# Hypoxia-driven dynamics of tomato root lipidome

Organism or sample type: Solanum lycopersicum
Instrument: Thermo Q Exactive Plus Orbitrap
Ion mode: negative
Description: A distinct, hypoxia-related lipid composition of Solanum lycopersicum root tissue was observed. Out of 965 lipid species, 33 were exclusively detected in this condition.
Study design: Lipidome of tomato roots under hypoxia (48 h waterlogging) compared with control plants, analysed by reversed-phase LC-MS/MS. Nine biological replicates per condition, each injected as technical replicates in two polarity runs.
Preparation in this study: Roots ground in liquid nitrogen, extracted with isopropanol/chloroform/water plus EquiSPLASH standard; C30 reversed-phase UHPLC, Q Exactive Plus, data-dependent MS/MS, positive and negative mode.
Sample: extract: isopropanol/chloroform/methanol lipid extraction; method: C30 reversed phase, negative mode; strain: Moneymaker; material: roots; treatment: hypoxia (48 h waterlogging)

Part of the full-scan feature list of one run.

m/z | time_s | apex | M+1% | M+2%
138.018 | 1658 | 1.5e5 | 13 | -
113.024 | 1660 | 8.7e4 | - | -
983.791 | 1662 | 1.4e5 | 59 | 22
117.054 | 1663 | 5.4e4 | - | -
264.934 | 1663 | 7.9e4 | - | -
163.839 | 1663 | 6.9e4 | - | -
165.836 | 1663 | 6.6e4 | - | -
251.885 | 1663 | 5.9e4 | - | -
154.972 | 1664 | 3.4e5 | - | -
113.023 | 1664 | 2.4e5 | - | -
146.965 | 1664 | 2.1e5 | - | -
195.024 | 1664 | 2.1e5 | - | -
129.974 | 1664 | 8.1e4 | - | -
957.776 | 1664 | 7.2e4 | - | -
103.039 | 1666 | 1.4e5 | - | -
146.922 | 1666 | 7.9e4 | - | -
971.792 | 1667 | 4.9e5 | 65 | 25
112.945 | 1670 | 2.0e5 | - | -
112.980 | 1671 | 2.1e5 | - | -
739.697 | 1672 | 3.2e5 | 55 | 16
117.935 | 1676 | 3.1e5 | - | -
112.946 | 1676 | 1.6e5 | - | -
103.039 | 1677 | 1.7e5 | - | -
138.018 | 1678 | 1.6e5 | - | -
145.049 | 1679 | 2.5e5 | - | -
113.023 | 1681 | 2.3e5 | - | -
997.807 | 1681 | 8.5e4 | 62 | -
971.792 | 1682 | 6.2e4 | 50 | -
112.980 | 1685 | 2.7e5 | - | -
397.889 | 1685 | 1.1e5 | - | -
985.808 | 1685 | 1.1e5 | - | -
112.945 | 1687 | 2.2e5 | - | -
753.713 | 1688 | 2.6e5 | 62 | -
396.891 | 1688 | 5.6e4 | - | -
214.909 | 1693 | 7.6e4 | - | -
264.934 | 1694 | 8.3e4 | - | -
280.898 | 1695 | 4.5e5 | - | -
172.829 | 1695 | 8.6e4 | - | -
129.974 | 1695 | 7.3e4 | - | -
281.898 | 1695 | 5.9e4 | - | -
296.893 | 1695 | 5.5e4 | - | -
243.953 | 1697 | 1.5e5 | - | -
210.916 | 1700 | 1.3e5 | - | -
113.022 | 1701 | 1.9e5 | - | -
767.728 | 1703 | 9.2e4 | 55 | -
321.870 | 1704 | 8.4e4 | - | -
112.945 | 1707 | 2.1e5 | - | -
196.878 | 1707 | 6.3e4 | - | -
302.954 | 1707 | 5.7e4 | - | -
193.879 | 1707 | 5.5e4 | - | -
213.910 | 1708 | 2.6e5 | - | -
112.980 | 1708 | 2.2e5 | - | -
113.024 | 1710 | 1.7e5 | - | -
317.006 | 1710 | 1.7e5 | - | -
319.873 | 1711 | 2.4e5 | - | -
113.023 | 1715 | 2.4e5 | - | -
112.980 | 1715 | 2.1e5 | - | -
272.019 | 1721 | 1.6e5 | - | -
285.032 | 1721 | 1.1e5 | - | -
250.847 | 1724 | 5.9e4 | - | -
795.760 | 1727 | 9.0e4 | - | -
241.856 | 1729 | 2.7e5 | - | -
146.965 | 1729 | 2.4e5 | - | -
163.839 | 1729 | 1.9e5 | - | -
170.832 | 1729 | 1.8e5 | - | -
243.853 | 1729 | 1.7e5 | - | -
165.836 | 1729 | 1.7e5 | - | -
293.049 | 1729 | 1.2e5 | - | -
170.943 | 1729 | 1.1e5 | - | -
192.856 | 1729 | 9.4e4 | - | -
295.950 | 1729 | 8.0e4 | - | -
234.924 | 1730 | 2.1e5 | - | -
190.859 | 1730 | 1.6e5 | - | -
168.835 | 1730 | 1.2e5 | - | -
144.027 | 1730 | 1.1e5 | - | -
268.876 | 1730 | 9.1e4 | - | -
167.833 | 1730 | 5.6e4 | - | -
236.921 | 1732 | 6.1e4 | - | -
113.023 | 1735 | 2.5e5 | - | -
112.980 | 1735 | 2.5e5 | - | -
112.987 | 1735 | 1.8e5 | - | -
348.886 | 1735 | 1.2e5 | 20 | -
246.852 | 1735 | 9.1e4 | - | -
250.965 | 1735 | 6.0e4 | - | -
520.910 | 1736 | 9.2e4 | - | -
228.905 | 1738 | 3.1e5 | - | -
248.849 | 1738 | 1.1e5 | - | -
112.944 | 1740 | 1.5e5 | - | -
112.990 | 1741 | 9.7e4 | - | -
112.945 | 1745 | 2.0e5 | - | -
134.893 | 1750 | 5.3e5 | - | -
113.023 | 1750 | 2.3e5 | - | -
455.848 | 1752 | 9.3e4 | - | -
112.980 | 1756 | 1.7e5 | - | -
112.946 | 1756 | 1.7e5 | - | -
113.024 | 1756 | 1.3e5 | - | -
333.856 | 1757 | 1.1e5 | - | -
119.106 | 1761 | 1.1e5 | - | -
332.855 | 1761 | 7.0e4 | - | -
112.980 | 1763 | 2.4e5 | - | -
330.857 | 1763 | 1.1e5 | - | -
336.855 | 1764 | 1.6e5 | - | -
157.050 | 1766 | 8.0e4 | - | -
113.023 | 1768 | 2.0e5 | - | -
112.946 | 1771 | 1.8e5 | - | -
851.822 | 1771 | 8.5e4 | 60 | -
136.890 | 1773 | 2.2e5 | - | -
113.023 | 1774 | 2.0e5 | - | -
121.028 | 1774 | 1.8e5 | - | -
112.980 | 1777 | 2.2e5 | - | -
252.877 | 1784 | 6.1e4 | - | -
112.945 | 1787 | 2.0e5 | - | -
150.888 | 1787 | 8.4e4 | - | -
334.855 | 1788 | 1.4e5 | - | -
135.893 | 1788 | 8.0e4 | - | -
433.368 | 1788 | 8.0e4 | - | -
338.858 | 1788 | 7.9e4 | - | -
175.980 | 1788 | 7.4e4 | - | -
112.980 | 1790 | 2.0e5 | - | -
113.024 | 1791 | 1.5e5 | - | -
112.946 | 1793 | 1.7e5 | - | -
335.856 | 1797 | 8.2e4 | - | -
165.018 | 1797 | 7.9e4 | - | -
113.023 | 1801 | 2.2e5 | - | -
211.850 | 1805 | 3.6e5 | - | -
182.861 | 1805 | 9.7e4 | - | -
119.946 | 1805 | 6.0e4 | - | -
100.932 | 1807 | 5.2e5 | - | -
113.023 | 1807 | 2.2e5 | - | -
216.848 | 1807 | 1.5e5 | - | -
176.858 | 1807 | 1.1e5 | - | -
138.018 | 1812 | 1.9e5 | 10 | -
213.846 | 1812 | 1.5e5 | - | -
214.851 | 1816 | 4.3e5 | - | -
214.846 | 1816 | 3.6e5 | - | -
180.859 | 1816 | 2.4e5 | - | -
178.858 | 1816 | 1.6e5 | - | -
177.859 | 1816 | 1.6e5 | - | -
179.859 | 1816 | 9.1e4 | - | -
112.980 | 1817 | 2.2e5 | - | -
160.841 | 1825 | 6.4e4 | - | -
174.860 | 1826 | 1.6e5 | - | -
182.856 | 1828 | 7.1e4 | - | -
112.980 | 1828 | 2.1e5 | - | -
179.839 | 1828 | 1.4e5 | - | -
193.815 | 1828 | 1.1e5 | - | -
113.024 | 1828 | 8.8e4 | - | -
122.023 | 1828 | 8.3e4 | - | -
196.854 | 1828 | 6.8e4 | - | -
162.838 | 1828 | 6.1e4 | - | -
113.022 | 1830 | 1.7e5 | - | -
100.932 | 1831 | 3.9e5 | - | -
112.989 | 1833 | 1.7e5 | - | -
241.757 | 1833 | 1.0e5 | - | -
113.023 | 1834 | 2.5e5 | - | -
181.836 | 1836 | 1.2e5 | - | -
211.845 | 1836 | 1.2e5 | - | -
100.932 | 1837 | 4.6e5 | - | -
299.919 | 1837 | 1.5e5 | - | -
198.807 | 1838 | 5.5e4 | - | -
239.760 | 1840 | 6.3e4 | - | -
201.801 | 1843 | 2.2e5 | - | -
212.845 | 1843 | 1.2e5 | - | -
367.906 | 1843 | 5.7e4 | - | -
112.945 | 1845 | 2.2e5 | - | -
171.065 | 1845 | 7.7e4 | - | -
243.755 | 1845 | 6.7e4 | - | -
319.817 | 1846 | 1.5e5 | - | -
100.932 | 1850 | 4.7e5 | - | -
112.980 | 1850 | 2.3e5 | - | -
145.049 | 1850 | 2.3e5 | 9 | -
232.986 | 1851 | 1.3e5 | - | -
103.039 | 1853 | 1.8e5 | - | -
321.814 | 1853 | 1.4e5 | - | -
194.081 | 1855 | 1.8e5 | - | -
113.022 | 1859 | 1.1e5 | - | -
112.980 | 1867 | 2.2e5 | - | -
258.876 | 1867 | 8.4e4 | - | -
212.845 | 1872 | 9.7e4 | - | -
273.827 | 1873 | 3.0e5 | - | -
275.824 | 1873 | 2.8e5 | - | -
277.821 | 1873 | 1.0e5 | - | -
113.023 | 1876 | 2.4e5 | - | -
292.868 | 1878 | 2.6e5 | - | -
112.980 | 1882 | 2.2e5 | - | -
112.945 | 1885 | 2.2e5 | - | -
323.047 | 1885 | 7.4e4 | - | -
255.876 | 1885 | 6.0e4 | - | -
112.980 | 1895 | 2.4e5 | - | -
228.982 | 1895 | 5.7e4 | - | -
113.023 | 1896 | 2.3e5 | - | -
256.875 | 1899 | 6.8e4 | - | -
287.866 | 1900 | 4.4e5 | - | -
284.867 | 1900 | 3.9e5 | - | -
112.945 | 1902 | 1.8e5 | - | -
112.946 | 1907 | 2.0e5 | - | -
113.024 | 1913 | 1.5e5 | - | -
113.023 | 1915 | 2.4e5 | - | -
162.019 | 1921 | 1.0e5 | - | -
289.866 | 1923 | 2.6e5 | - | -
